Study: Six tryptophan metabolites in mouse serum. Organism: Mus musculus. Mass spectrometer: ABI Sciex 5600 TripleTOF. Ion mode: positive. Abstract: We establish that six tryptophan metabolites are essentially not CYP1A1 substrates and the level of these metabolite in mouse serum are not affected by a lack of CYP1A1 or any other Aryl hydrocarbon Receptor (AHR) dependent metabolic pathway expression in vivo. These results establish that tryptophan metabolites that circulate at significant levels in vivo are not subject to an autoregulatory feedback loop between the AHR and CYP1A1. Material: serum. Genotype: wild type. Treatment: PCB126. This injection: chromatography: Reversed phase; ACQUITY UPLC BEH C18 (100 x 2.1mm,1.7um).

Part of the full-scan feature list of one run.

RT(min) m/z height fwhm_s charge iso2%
19.29 108.961 4.5e2 45 - -
19.29 467.324 4.2e2 31 - -
19.29 483.355 3.3e2 7 - -
19.29 503.291 3.3e2 21 - -
19.29 453.307 1.8e2 19 - -
19.32 97.999 2.5e2 19 - -
19.36 527.306 2.8e2 10 - -
19.40 486.279 2.8e2 14 - -
19.40 209.934 2.6e2 21 - -
19.40 487.290 2.6e2 14 - -
19.44 367.337 1.3e3 12 - -
19.44 385.347 3.8e2 14 - -
19.44 299.891 1.5e2 12 - -
19.48 126.968 9.0e2 24 - -
19.48 284.835 7.4e2 14 - -
19.48 312.828 5.7e2 12 - -
19.48 286.832 4.4e2 19 - -
19.48 282.911 3.4e2 19 - -
19.48 330.816 3.1e2 17 - -
19.48 341.810 2.9e2 12 - -
19.48 90.903 2.6e2 26 - -
19.48 533.333 2.5e2 12 - -
19.48 239.088 2.3e2 12 - -
19.48 286.882 1.9e2 12 - -
19.48 237.865 1.8e2 14 - -
19.48 226.911 1.4e2 12 - -
19.52 213.888 1.1e3 19 - -
19.52 172.956 9.3e2 24 - -
19.52 239.889 6.8e2 17 - -
19.52 370.836 5.4e2 17 1 -
19.52 274.857 4.7e2 21 - -
19.52 212.881 4.6e2 17 - -
19.52 270.888 4.6e2 17 - -
19.52 348.782 3.9e2 21 - -
19.52 313.813 3.2e2 10 - -
19.56 358.812 1.0e3 19 1 26
19.56 172.976 7.3e2 31 - -
19.56 90.489 6.8e2 29 - -
19.56 434.713 5.3e2 17 - -
19.56 359.814 4.7e2 26 - -
